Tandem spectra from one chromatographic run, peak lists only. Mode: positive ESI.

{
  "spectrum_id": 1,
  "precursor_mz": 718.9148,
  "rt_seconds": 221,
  "mz_array": [87.0453, 89.0601, 131.0681, 133.0853, 157.0952, 175.1009, 177.1109, 219.1246, 221.1385, 243.1182, 261.1369, 274.1387, 278.0927, 306.1609, 309.1864, 331.1759, 349.1818, 393.2221, 418.1146, 438.2361, 441.6935, 463.2648, 481.2567, 486.1111, 525.2935, 570.3219, 611.3329, 699.9076, 707.9244, 708.4290, 708.9271, 709.9552, 710.4011, 710.9036, 711.9156, 716.4070],
  "intensity_array": [191, 550, 187, 507, 112, 120, 452, 124, 163, 100, 134, 89, 117, 136, 96, 108, 146, 187, 89, 134, 93, 112, 227, 96, 129, 103, 98, 115, 316, 242, 170, 96, 1000, 323, 117, 242]
}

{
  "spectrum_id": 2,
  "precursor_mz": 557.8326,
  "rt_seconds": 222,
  "mz_array": [89.0600, 117.0936, 121.1049, 133.0855, 144.0775, 144.1543, 166.0910, 177.1141, 178.1010, 188.1054, 196.0892, 210.1165, 211.1110, 221.1391, 254.1438, 265.1639, 276.1569, 298.1747, 320.1848, 386.2248, 520.2361, 538.3235, 539.3455, 546.8436, 547.2795, 547.3420, 547.8501, 549.3229, 549.8110, 550.3251, 554.3091, 555.3522, 557.8356],
  "intensity_array": [1000, 109, 83, 873, 89, 89, 297, 185, 114, 322, 134, 297, 89, 237, 297, 109, 263, 143, 89, 94, 94, 143, 109, 259, 83, 130, 87, 654, 263, 170, 85, 158, 817]
}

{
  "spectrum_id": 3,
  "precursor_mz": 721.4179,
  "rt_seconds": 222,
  "mz_array": [89.0605, 100.0503, 133.0857, 137.0585, 177.1140, 195.1175, 199.0996, 239.1567, 243.1639, 283.1739, 287.1532, 327.1984, 351.2023, 360.1986, 371.6762, 417.2604, 437.2305, 438.2507, 469.4163, 481.2625, 520.3090, 525.2831, 545.7952, 582.3101, 587.3412, 613.0754, 635.3758, 646.8744, 710.3966, 710.9056, 711.3983, 711.9160, 718.3956, 718.9085, 719.4148, 719.8922],
  "intensity_array": [901, 154, 615, 261, 538, 175, 231, 252, 145, 269, 205, 320, 167, 150, 175, 184, 171, 197, 158, 171, 145, 286, 150, 209, 167, 145, 192, 150, 432, 504, 261, 167, 295, 1000, 726, 290]
}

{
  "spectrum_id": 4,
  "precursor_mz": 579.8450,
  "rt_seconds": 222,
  "mz_array": [89.0601, 90.0620, 124.0811, 131.0739, 133.0871, 134.0907, 144.0787, 149.0242, 166.0897, 177.1120, 188.1051, 193.0494, 194.0539, 210.1178, 221.1412, 232.1315, 237.0761, 254.1444, 276.1585, 305.1559, 317.7002, 325.1305, 326.1427, 353.2087, 527.3055, 545.2556, 563.2715, 564.2731, 568.8545, 569.8613, 571.3362, 571.8375, 572.3326, 577.3748, 577.8716, 579.8441],
  "intensity_array": [584, 77, 74, 72, 635, 84, 124, 79, 110, 262, 217, 800, 211, 208, 132, 139, 85, 183, 213, 80, 80, 91, 71, 79, 83, 104, 514, 93, 271, 67, 702, 447, 156, 100, 139, 1000]
}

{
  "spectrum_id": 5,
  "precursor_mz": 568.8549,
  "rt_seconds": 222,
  "mz_array": [80.0555, 89.0600, 102.0728, 118.8548, 131.0698, 133.0869, 134.0892, 144.0772, 155.1024, 177.1124, 188.1054, 189.0639, 193.0631, 199.1290, 210.1182, 221.1422, 230.1498, 232.1296, 243.1496, 254.1466, 261.0557, 265.1645, 309.1900, 353.2084, 397.2397, 471.8404, 532.8136, 560.3433, 565.3020, 566.1994, 566.3131, 567.3022, 568.8560],
  "intensity_array": [63, 968, 66, 66, 162, 1000, 175, 140, 87, 606, 70, 54, 53, 163, 222, 229, 93, 245, 117, 112, 64, 235, 120, 73, 76, 54, 57, 62, 57, 59, 72, 536, 183]
}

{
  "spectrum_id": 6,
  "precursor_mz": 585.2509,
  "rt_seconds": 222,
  "mz_array": [193.0531, 582.3256, 582.8255, 583.3312, 585.2526],
  "intensity_array": [41, 918, 588, 236, 1000]
}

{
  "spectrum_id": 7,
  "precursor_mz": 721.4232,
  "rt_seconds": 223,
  "mz_array": [89.0608, 90.0622, 100.0485, 127.0733, 133.0860, 175.1085, 177.1102, 199.0999, 239.1467, 250.1476, 265.1682, 276.1606, 283.1764, 287.1461, 316.1807, 331.1758, 419.2264, 437.2354, 459.2787, 463.2827, 464.2408, 509.1152, 525.2861, 526.2946, 613.3384, 651.3262, 653.8563, 677.2928, 681.8503, 710.4008, 710.8946, 711.9276, 718.3800, 718.4540, 718.9049, 719.4385],
  "intensity_array": [649, 155, 107, 117, 1000, 100, 223, 220, 309, 107, 196, 124, 172, 179, 127, 103, 127, 100, 206, 117, 113, 117, 165, 168, 127, 131, 103, 110, 110, 419, 179, 131, 258, 155, 412, 230]
}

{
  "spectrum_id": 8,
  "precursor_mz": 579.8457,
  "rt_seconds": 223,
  "mz_array": [89.0596, 133.0874, 149.0245, 166.0915, 175.1006, 177.1129, 188.1053, 193.0510, 194.0525, 210.1165, 232.1244, 241.1424, 243.1487, 254.1464, 265.1693, 274.1848, 276.1557, 287.6867, 298.1695, 320.1821, 325.1304, 397.2546, 401.1998, 563.2742, 564.2745, 568.8513, 569.3595, 569.8584, 570.3510, 571.3380, 571.8363, 572.3435, 577.8798, 579.8432],
  "intensity_array": [686, 437, 207, 131, 125, 209, 60, 1000, 122, 203, 104, 56, 53, 64, 106, 73, 65, 59, 57, 57, 54, 98, 53, 354, 116, 111, 103, 61, 65, 312, 216, 87, 67, 461]
}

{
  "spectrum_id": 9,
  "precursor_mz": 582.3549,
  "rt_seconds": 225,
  "mz_array": [80.0559, 87.0451, 89.0604, 117.0905, 124.0812, 131.0717, 133.0870, 134.0903, 146.0935, 155.0989, 168.1095, 177.1131, 190.1148, 193.0491, 199.1246, 221.1413, 223.1525, 232.1222, 243.1519, 265.1601, 266.1651, 309.1949, 327.1912, 546.5989, 563.2789, 564.2747, 571.3291, 576.3423, 579.8438, 580.2913, 580.3453, 580.8456],
  "intensity_array": [99, 75, 584, 101, 56, 88, 1000, 78, 95, 230, 45, 626, 53, 73, 465, 352, 67, 45, 166, 104, 52, 73, 66, 45, 62, 55, 42, 61, 85, 100, 100, 66]
}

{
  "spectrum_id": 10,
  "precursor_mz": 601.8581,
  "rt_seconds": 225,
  "mz_array": [80.0564, 89.0605, 117.0900, 124.0839, 133.0867, 155.0995, 166.0909, 177.1120, 188.1012, 210.1179, 215.0916, 221.1458, 232.1257, 243.1494, 254.1387, 265.1723, 276.1539, 298.6775, 339.7109, 344.2407, 353.2118, 485.2926, 582.3597, 590.8744, 591.3760, 593.3461, 593.8506, 594.3464, 594.8903, 599.2194, 599.3788, 599.8782, 600.3123, 601.8586],
  "intensity_array": [62, 546, 111, 94, 355, 73, 77, 338, 83, 187, 71, 91, 59, 57, 117, 139, 179, 66, 86, 50, 102, 50, 51, 148, 92, 450, 317, 63, 50, 71, 87, 136, 62, 1000]
}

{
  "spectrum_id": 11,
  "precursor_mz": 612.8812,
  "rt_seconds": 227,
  "mz_array": [80.0548, 87.0449, 89.0603, 102.0663, 124.0801, 133.0875, 134.0928, 144.0763, 169.1485, 177.1129, 188.1014, 199.1284, 210.1168, 221.1363, 230.1574, 232.1366, 243.1559, 250.8115, 276.1536, 299.1684, 309.1079, 309.1912, 310.1833, 320.1853, 329.1945, 353.2128, 486.1350, 508.2408, 562.3164, 594.2076, 600.8265, 609.3447, 611.3237, 612.8802],
  "intensity_array": [67, 205, 800, 59, 112, 1000, 107, 343, 60, 493, 60, 62, 193, 269, 133, 64, 121, 76, 97, 64, 81, 86, 60, 62, 64, 65, 65, 57, 57, 84, 59, 59, 264, 190]
}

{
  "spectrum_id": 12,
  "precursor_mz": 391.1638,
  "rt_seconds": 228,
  "mz_array": [100.9732, 131.0539, 134.0706, 136.0549, 140.1074, 141.1118, 143.0701, 161.9163, 174.9546, 177.1652, 186.1094, 198.1490, 204.8514, 214.0578, 218.0569, 240.0655, 247.9327, 257.1033, 291.1440, 294.9779, 296.8299, 298.7913, 311.1311, 337.1742, 340.1331, 349.0015, 352.0251, 355.2570, 355.9496, 364.0006, 374.1462, 389.2487, 391.1640],
  "intensity_array": [52, 68, 47, 62, 1000, 141, 78, 76, 60, 81, 65, 57, 89, 49, 52, 99, 47, 49, 57, 49, 47, 57, 76, 96, 49, 60, 57, 99, 42, 57, 55, 47, 339]
}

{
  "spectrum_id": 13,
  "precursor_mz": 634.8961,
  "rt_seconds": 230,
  "mz_array": [89.0610, 103.0411, 133.0868, 145.0180, 155.0979, 177.1122, 182.0548, 188.1007, 199.1277, 212.1336, 221.1398, 235.1182, 254.1437, 255.1517, 263.0269, 267.1538, 274.1659, 276.1574, 278.0767, 282.7753, 287.6900, 293.1967, 295.6877, 318.2094, 340.2216, 376.1788, 416.1939, 429.2432, 477.7873, 507.1736, 516.2692, 593.3336, 602.3278, 628.3595, 632.7612, 633.3356],
  "intensity_array": [729, 118, 1000, 89, 192, 677, 128, 201, 323, 105, 326, 112, 527, 128, 93, 96, 99, 109, 121, 141, 118, 102, 291, 89, 96, 89, 93, 96, 93, 93, 89, 93, 96, 96, 96, 265]
}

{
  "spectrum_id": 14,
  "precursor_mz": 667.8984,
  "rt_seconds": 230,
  "mz_array": [89.0594, 107.0724, 133.0851, 144.0793, 155.0984, 166.0878, 177.1153, 193.0490, 210.1141, 221.1378, 232.0533, 239.1507, 254.1490, 268.8828, 276.1536, 278.0500, 298.1789, 317.7021, 353.0967, 406.8843, 427.7687, 622.0446, 637.3735, 651.3313, 656.9026, 657.3915, 657.9033, 658.4233, 659.3836, 659.8946, 660.8894, 664.3329, 665.2671, 665.4141, 665.9169, 667.8900],
  "intensity_array": [319, 125, 1000, 214, 214, 153, 270, 807, 141, 157, 149, 165, 133, 190, 137, 145, 173, 153, 137, 145, 121, 153, 194, 153, 335, 190, 198, 169, 480, 125, 117, 117, 137, 516, 436, 980]
}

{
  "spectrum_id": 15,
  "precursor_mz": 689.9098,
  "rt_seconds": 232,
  "mz_array": [89.0601, 107.0526, 110.0739, 133.0841, 134.0903, 144.0780, 155.1013, 161.0632, 177.1132, 188.1112, 193.0581, 219.1238, 276.1548, 283.1719, 284.8967, 295.1069, 295.1843, 302.0221, 309.1877, 347.1724, 373.0161, 386.7263, 390.2521, 616.5206, 638.3574, 669.6349, 678.9196, 679.4271, 679.9222, 681.3961, 681.9026, 682.4128, 684.7144, 687.4326, 687.9531, 689.9098],
  "intensity_array": [282, 64, 89, 383, 194, 146, 141, 73, 144, 93, 100, 116, 64, 64, 71, 66, 68, 64, 75, 77, 71, 71, 80, 82, 77, 84, 130, 175, 75, 353, 269, 116, 75, 287, 100, 1000]
}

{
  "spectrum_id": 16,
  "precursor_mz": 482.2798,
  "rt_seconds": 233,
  "mz_array": [89.0606, 133.0855, 139.0533, 144.0762, 146.0931, 154.8423, 166.0930, 177.1127, 178.1136, 179.0991, 182.0613, 188.1066, 210.1187, 217.0965, 221.1498, 232.1298, 236.1238, 243.1605, 251.0808, 254.1429, 276.1566, 280.8277, 294.8296, 301.8437, 321.1266, 353.1892, 390.2146, 415.2250, 423.7160],
  "intensity_array": [1000, 398, 112, 358, 175, 103, 350, 547, 143, 100, 103, 461, 289, 97, 181, 255, 109, 117, 109, 375, 146, 117, 100, 120, 135, 126, 117, 106, 115]
}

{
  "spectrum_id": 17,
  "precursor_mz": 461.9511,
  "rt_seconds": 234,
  "mz_array": [80.0564, 81.0572, 87.0427, 89.0601, 90.0687, 91.0727, 102.0685, 124.0825, 133.0870, 134.0892, 146.0941, 155.0708, 155.0990, 158.1026, 164.1120, 166.0850, 168.1066, 169.1162, 175.0958, 177.1137, 179.1210, 188.1014, 199.1226, 221.1393, 223.1479, 243.1504, 263.0353, 265.8131, 276.1601, 301.0582, 310.1953, 327.2039, 339.1803, 395.2475],
  "intensity_array": [40, 40, 129, 845, 122, 45, 510, 116, 1000, 73, 139, 43, 244, 43, 45, 44, 112, 51, 84, 468, 43, 77, 156, 113, 45, 57, 40, 45, 44, 56, 60, 48, 40, 55]
}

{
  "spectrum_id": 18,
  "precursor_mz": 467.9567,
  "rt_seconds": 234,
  "mz_array": [80.0539, 81.0722, 89.0604, 102.0679, 103.0375, 115.0788, 133.0853, 134.0916, 135.1142, 144.0738, 146.0952, 155.0210, 155.0953, 164.1131, 166.0914, 173.0785, 177.1134, 178.1112, 188.1029, 193.7805, 199.1228, 200.1368, 210.1219, 215.1246, 217.1033, 221.1378, 232.1172, 261.1323, 265.1601, 320.6974, 331.2010, 336.2477, 371.2445, 393.9375, 462.2619, 466.2895],
  "intensity_array": [136, 83, 883, 211, 109, 83, 1000, 107, 85, 83, 235, 123, 107, 107, 325, 99, 651, 157, 280, 104, 115, 96, 112, 128, 93, 272, 85, 88, 99, 83, 93, 93, 93, 101, 93, 133]
}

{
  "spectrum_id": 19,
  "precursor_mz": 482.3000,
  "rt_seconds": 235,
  "mz_array": [80.0556, 89.0609, 102.0665, 111.0749, 124.0795, 133.0871, 144.0783, 146.0976, 155.1003, 164.1066, 166.0745, 166.0962, 175.0968, 177.1111, 188.1024, 199.1239, 210.7803, 221.1329, 225.7806, 232.1330, 248.1101, 254.1442, 271.1723, 276.1555, 282.2000, 302.1707, 304.1948, 307.1901, 309.1979, 337.1923, 343.0377, 354.2254, 363.2310, 476.9301, 479.2930, 479.4968],
  "intensity_array": [108, 1000, 108, 59, 297, 806, 176, 132, 193, 71, 68, 69, 59, 272, 113, 159, 57, 127, 66, 135, 108, 93, 62, 78, 57, 68, 57, 68, 66, 66, 62, 57, 66, 59, 86, 64]
}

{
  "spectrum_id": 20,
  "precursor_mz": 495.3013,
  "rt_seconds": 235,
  "mz_array": [89.0579, 90.0658, 133.0869, 144.0791, 146.0929, 156.0024, 166.0891, 175.0863, 177.1115, 221.1322, 221.8007, 232.1296, 254.1428, 263.1134, 265.1690, 279.8215, 283.1453, 321.1957, 393.1976, 395.2307, 397.2407, 416.9802, 444.4475, 485.2316, 487.2164, 489.7349],
  "intensity_array": [379, 113, 1000, 212, 201, 136, 413, 116, 590, 232, 157, 157, 171, 119, 297, 113, 109, 167, 126, 157, 123, 113, 126, 133, 126, 150]
}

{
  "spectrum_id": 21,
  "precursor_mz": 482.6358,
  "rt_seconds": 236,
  "mz_array": [80.0557, 87.0410, 89.0616, 102.0694, 107.0721, 113.0409, 124.0695, 131.0743, 132.0752, 133.0859, 144.0780, 146.0941, 151.0692, 159.1081, 166.0922, 177.1130, 188.1008, 191.0693, 195.9688, 199.1235, 201.0902, 210.1283, 214.1240, 215.1309, 221.1376, 227.8152, 243.1531, 266.8701, 276.1616, 278.1463, 349.1920, 396.2256, 449.2025, 474.9344],
  "intensity_array": [110, 211, 982, 424, 110, 107, 95, 107, 77, 1000, 243, 151, 95, 89, 95, 243, 208, 104, 83, 77, 77, 122, 83, 77, 543, 101, 145, 98, 95, 92, 80, 86, 110, 125]
}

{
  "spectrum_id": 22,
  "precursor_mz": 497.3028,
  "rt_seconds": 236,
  "mz_array": [80.0566, 87.0458, 89.0596, 102.0687, 117.0906, 122.0634, 124.0843, 131.0676, 133.0867, 144.0781, 156.9158, 164.1037, 166.0900, 177.1138, 178.1165, 179.1028, 187.0887, 188.1014, 190.1196, 210.1131, 221.1230, 230.1637, 231.1177, 243.1472, 258.1587, 265.1356, 265.1629, 283.1710, 327.1715, 371.2336],
  "intensity_array": [59, 68, 1000, 104, 88, 71, 91, 150, 707, 166, 65, 73, 198, 327, 105, 82, 78, 188, 93, 195, 81, 65, 62, 178, 68, 118, 183, 74, 78, 93]
}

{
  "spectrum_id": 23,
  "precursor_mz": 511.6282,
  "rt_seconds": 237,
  "mz_array": [80.0525, 89.0594, 102.0672, 117.0903, 133.0878, 133.8932, 144.0780, 146.0755, 155.1003, 166.0934, 177.1113, 184.0972, 188.1065, 190.0957, 199.1268, 210.1205, 221.1391, 232.1066, 233.0773, 235.7979, 239.1506, 243.1547, 251.0767, 254.1548, 323.2658, 339.1658, 484.2896, 496.5986, 500.9767, 505.9595, 506.3049, 509.2734],
  "intensity_array": [133, 916, 233, 162, 1000, 142, 181, 126, 129, 560, 712, 152, 408, 120, 537, 350, 129, 168, 117, 175, 110, 194, 123, 142, 110, 113, 139, 214, 133, 110, 240, 107]
}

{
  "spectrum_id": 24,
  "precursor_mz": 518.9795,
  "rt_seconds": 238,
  "mz_array": [80.0570, 89.0606, 99.0395, 102.0695, 117.0957, 124.0810, 133.0864, 144.0827, 146.1035, 147.0372, 155.0973, 166.0889, 175.0870, 177.1135, 188.1094, 189.0086, 199.1263, 203.9352, 204.8025, 210.1155, 221.1153, 221.1478, 232.1345, 254.1118, 254.1472, 256.0954, 265.1449, 278.1771, 287.1733, 300.8586, 331.1642, 353.2062, 498.9044, 499.3503, 516.3043, 516.4008],
  "intensity_array": [107, 364, 101, 157, 95, 225, 1000, 266, 142, 121, 109, 621, 207, 710, 198, 95, 154, 107, 109, 275, 157, 275, 98, 95, 228, 112, 172, 112, 98, 104, 98, 121, 112, 118, 98, 101]
}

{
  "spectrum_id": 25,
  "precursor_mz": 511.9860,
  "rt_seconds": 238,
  "mz_array": [80.0557, 87.0450, 89.0598, 103.0428, 117.0908, 124.0855, 133.0852, 144.0770, 146.0930, 155.1008, 156.9390, 164.1112, 166.0883, 175.0960, 177.1126, 178.1212, 182.0565, 188.1021, 195.1248, 199.1258, 206.9746, 209.1124, 210.1227, 215.1308, 221.1274, 232.1246, 236.1258, 256.1606, 258.1429, 261.1328, 303.1757, 305.1569, 317.7032, 328.2141, 371.2216, 429.6648],
  "intensity_array": [133, 122, 969, 115, 87, 107, 1000, 240, 314, 449, 128, 97, 398, 82, 592, 128, 84, 232, 89, 303, 82, 79, 94, 237, 227, 79, 112, 84, 97, 77, 105, 77, 102, 143, 115, 102]
}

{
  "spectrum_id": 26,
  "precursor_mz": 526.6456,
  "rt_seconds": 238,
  "mz_array": [80.0557, 89.0605, 94.0707, 102.0690, 124.0802, 133.0629, 133.0874, 146.0943, 155.1093, 157.0917, 166.0927, 177.1124, 190.1226, 199.1243, 199.7869, 210.1168, 219.1148, 221.1385, 231.1221, 232.1343, 254.1467, 265.1564, 267.1493, 270.8390, 295.1648, 365.2634, 395.8980, 502.2615, 517.7905, 520.6374, 521.2993, 524.6364],
  "intensity_array": [98, 765, 77, 378, 168, 96, 1000, 106, 112, 69, 331, 611, 148, 345, 75, 85, 94, 414, 69, 131, 214, 173, 77, 75, 75, 94, 98, 71, 87, 146, 79, 71]
}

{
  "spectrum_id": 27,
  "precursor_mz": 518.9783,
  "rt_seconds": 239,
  "mz_array": [80.0539, 89.0608, 97.0690, 102.0685, 117.0947, 124.0816, 133.0864, 144.0792, 146.0947, 151.0647, 155.1000, 168.0584, 177.1121, 178.1206, 188.0228, 188.1005, 195.0994, 210.1152, 212.1319, 219.1096, 221.1413, 221.7862, 222.1438, 233.0686, 239.8202, 243.1563, 254.1437, 287.1687, 294.1396, 306.1519, 328.1805, 462.2775, 474.5475, 497.2669, 506.3230, 516.6235],
  "intensity_array": [325, 1000, 56, 241, 124, 204, 988, 184, 226, 56, 412, 51, 997, 51, 51, 96, 70, 71, 57, 51, 223, 56, 56, 76, 62, 101, 54, 63, 56, 65, 56, 57, 65, 79, 54, 115]
}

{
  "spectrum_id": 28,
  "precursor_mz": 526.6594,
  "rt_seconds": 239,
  "mz_array": [80.0521, 87.0424, 89.0607, 90.0638, 102.0676, 124.0818, 133.0874, 137.0550, 144.0791, 146.0944, 149.0922, 155.1028, 164.1074, 166.0912, 168.1099, 177.1110, 179.1033, 188.1026, 190.1200, 210.1168, 221.1384, 232.1295, 235.0366, 243.1527, 254.1395, 256.1618, 265.1651, 276.1627, 287.1706, 297.0212, 348.9335, 458.0257, 463.4309, 485.2949, 520.6369],
  "intensity_array": [122, 125, 804, 151, 323, 427, 1000, 96, 350, 90, 130, 231, 196, 496, 111, 700, 88, 183, 85, 178, 284, 127, 90, 220, 183, 93, 85, 149, 127, 88, 80, 85, 85, 80, 93]
}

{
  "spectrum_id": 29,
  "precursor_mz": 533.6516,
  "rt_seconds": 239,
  "mz_array": [80.0547, 87.0397, 89.0617, 99.9866, 102.0662, 124.0789, 130.9433, 131.0661, 133.0869, 154.0231, 155.0959, 177.1127, 180.1077, 188.1022, 194.1434, 199.1293, 201.1225, 210.1213, 221.1446, 232.1227, 240.1143, 243.1465, 248.8005, 251.1374, 276.1543, 284.0609, 287.1619, 298.1682, 309.1860, 319.1736, 323.8505, 353.2167, 395.2322, 421.0037, 455.9540, 531.2955],
  "intensity_array": [115, 58, 470, 85, 97, 169, 80, 74, 1000, 56, 367, 565, 60, 309, 56, 101, 87, 62, 124, 113, 58, 124, 80, 78, 124, 89, 97, 62, 93, 60, 76, 115, 60, 72, 72, 122]
}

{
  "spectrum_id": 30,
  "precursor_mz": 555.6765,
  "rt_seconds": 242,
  "mz_array": [87.0471, 89.0608, 103.0399, 124.0780, 132.0751, 133.0869, 137.0095, 155.0992, 161.1158, 166.0907, 168.1001, 175.0982, 177.0868, 177.1132, 188.1006, 190.1248, 199.1267, 207.7865, 210.1185, 217.1085, 221.1386, 228.8018, 258.1505, 265.1674, 265.1958, 287.1750, 342.1986, 345.1599, 349.2090, 371.2344, 384.1992, 470.3852, 520.3531, 547.3455, 547.6776, 549.0015],
  "intensity_array": [154, 1000, 108, 355, 92, 317, 95, 314, 146, 285, 117, 135, 138, 415, 138, 100, 173, 98, 154, 92, 331, 125, 92, 179, 92, 130, 103, 108, 114, 95, 114, 95, 98, 95, 163, 154]
}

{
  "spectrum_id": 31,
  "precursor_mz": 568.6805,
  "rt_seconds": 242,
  "mz_array": [89.0601, 90.0638, 102.0673, 124.0803, 133.0868, 134.0895, 144.0714, 155.0959, 166.0958, 177.1141, 178.1168, 187.0970, 188.1042, 210.1194, 221.1408, 232.1310, 265.1644, 269.7992, 300.1939, 316.8547, 324.1828, 351.1994, 408.2396, 441.7450, 444.9840, 462.1670, 501.9890, 503.9778, 508.2873, 525.2908, 563.6764, 564.9923],
  "intensity_array": [420, 99, 230, 172, 1000, 87, 67, 63, 216, 226, 69, 81, 79, 139, 156, 123, 95, 81, 83, 63, 75, 63, 85, 105, 67, 69, 63, 63, 71, 81, 65, 65]
}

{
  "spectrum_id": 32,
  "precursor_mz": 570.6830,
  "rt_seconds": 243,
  "mz_array": [80.0541, 89.0606, 124.0820, 133.0866, 155.0976, 160.0695, 164.1048, 166.0922, 171.1735, 177.1124, 188.1069, 189.1096, 190.1237, 190.9739, 201.1157, 210.1184, 221.1387, 232.1299, 233.8654, 243.1523, 246.1395, 252.1696, 254.1444, 262.9918, 289.1564, 301.8469, 407.1828, 441.7344, 444.2141, 464.2418, 486.5774, 510.2959, 533.2333, 537.8201, 564.6553, 567.3500],
  "intensity_array": [124, 411, 194, 1000, 375, 117, 127, 565, 120, 545, 318, 120, 161, 114, 177, 124, 696, 448, 134, 187, 124, 117, 247, 130, 120, 124, 137, 157, 120, 124, 144, 151, 197, 130, 127, 120]
}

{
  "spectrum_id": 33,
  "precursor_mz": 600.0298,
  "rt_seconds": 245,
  "mz_array": [80.0567, 89.0611, 113.0667, 124.0818, 133.0864, 144.0770, 146.0932, 155.0995, 162.1158, 177.1102, 177.1417, 178.1167, 199.1206, 221.1410, 222.1460, 232.1352, 238.0379, 239.1490, 254.1392, 283.1669, 293.1582, 298.1596, 314.2250, 353.2270, 437.2358, 466.2152, 482.7786, 556.9807, 587.0335, 587.3615, 597.3318],
  "intensity_array": [116, 947, 110, 151, 1000, 204, 101, 261, 110, 557, 116, 132, 151, 204, 113, 208, 123, 104, 110, 160, 116, 104, 107, 157, 126, 110, 101, 126, 97, 107, 120]
}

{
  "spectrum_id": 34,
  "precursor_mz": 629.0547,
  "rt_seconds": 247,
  "mz_array": [80.0224, 89.0607, 102.0687, 132.0715, 133.0861, 155.0963, 177.1125, 178.1188, 179.1318, 188.1047, 190.1174, 210.1056, 215.1318, 221.1369, 231.1513, 232.1247, 239.1328, 243.1651, 254.1489, 256.1624, 276.1546, 287.1834, 309.1619, 317.3922, 326.2187, 358.8862, 390.1083, 397.2415, 536.6280, 543.2587, 611.7160, 620.1227, 622.0594, 623.7203, 626.0633, 627.3804],
  "intensity_array": [106, 862, 191, 128, 1000, 131, 494, 150, 147, 247, 109, 106, 103, 300, 103, 103, 181, 175, 106, 191, 262, 312, 134, 103, 103, 116, 106, 141, 112, 141, 125, 137, 137, 153, 147, 206]
}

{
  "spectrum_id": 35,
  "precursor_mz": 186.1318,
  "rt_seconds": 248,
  "mz_array": [75.0257, 79.0236, 83.0788, 85.0446, 89.0421, 93.0228, 93.0356, 96.0169, 107.0530, 111.0437, 115.9578, 117.9831, 127.0970, 135.0878, 139.0808, 145.1038, 145.9298, 159.0058, 159.9708, 161.0998, 162.8186, 163.1165, 164.1161, 165.1155, 167.1531, 169.1260, 181.1270, 186.1288],
  "intensity_array": [118, 81, 63, 65, 116, 60, 60, 48, 186, 55, 55, 55, 400, 45, 60, 355, 111, 48, 40, 93, 101, 1000, 358, 60, 123, 65, 521, 315]
}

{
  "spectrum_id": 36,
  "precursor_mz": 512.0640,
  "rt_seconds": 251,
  "mz_array": [80.0557, 87.0480, 89.0610, 102.0678, 115.0750, 117.9964, 124.0805, 133.0868, 138.0997, 141.0937, 144.0793, 146.0948, 155.0952, 165.1291, 166.0906, 173.0641, 175.0944, 177.1139, 188.1033, 193.1187, 200.1274, 221.1404, 235.7847, 236.1240, 250.8013, 254.1337, 257.1405, 265.1675, 270.8374, 272.9305, 278.0302, 298.1625, 413.2570, 469.7398, 504.3045, 509.2867],
  "intensity_array": [94, 311, 1000, 366, 94, 107, 363, 783, 110, 100, 104, 162, 466, 94, 272, 120, 120, 524, 233, 159, 136, 240, 100, 136, 97, 133, 104, 172, 123, 110, 97, 133, 136, 117, 104, 100]
}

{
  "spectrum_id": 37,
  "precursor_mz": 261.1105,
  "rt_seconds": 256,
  "mz_array": [83.0196, 200.9256, 201.1517, 207.1398, 214.2197, 257.0429, 261.1100],
  "intensity_array": [49, 60, 62, 43, 87, 73, 1000]
}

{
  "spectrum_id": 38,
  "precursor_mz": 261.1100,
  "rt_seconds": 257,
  "mz_array": [120.0658, 121.1047, 123.1186, 149.0100, 149.0708, 176.9666, 223.0056, 224.9516, 238.0350, 243.1742, 252.1313, 261.1108],
  "intensity_array": [44, 36, 46, 42, 40, 44, 44, 63, 38, 40, 56, 1000]
}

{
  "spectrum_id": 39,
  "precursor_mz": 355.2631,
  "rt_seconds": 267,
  "mz_array": [79.0560, 87.0458, 108.0913, 116.0789, 119.0848, 121.0999, 123.0819, 133.0966, 134.1052, 143.1740, 145.1015, 147.1137, 152.0627, 159.1179, 161.9978, 165.0728, 176.1555, 193.1216, 205.0905, 207.1399, 235.1377, 247.1702, 254.1358, 255.1647, 261.1644, 287.2035, 288.9698, 291.1635, 297.1127, 313.2148, 323.6793, 337.2561, 338.1490, 339.2637, 353.1694, 355.2655],
  "intensity_array": [52, 69, 53, 53, 61, 107, 67, 67, 52, 63, 76, 94, 63, 166, 55, 69, 53, 55, 78, 53, 59, 63, 52, 61, 52, 101, 50, 53, 59, 52, 57, 69, 80, 61, 126, 1000]
}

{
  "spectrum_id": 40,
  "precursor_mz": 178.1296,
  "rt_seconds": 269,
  "mz_array": [91.0542, 116.0051, 117.0680, 119.0464, 124.0877, 139.0858, 159.0818, 171.9742],
  "intensity_array": [1000, 688, 480, 646, 459, 521, 500, 438]
}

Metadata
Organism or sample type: Homo sapiens
Mass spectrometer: maXis impact HD
Method: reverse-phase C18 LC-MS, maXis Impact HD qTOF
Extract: 90% ethanol-water
Material: stool (fecal swab)
Data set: American Gut Phase 1 - Metabolomics
MassIVE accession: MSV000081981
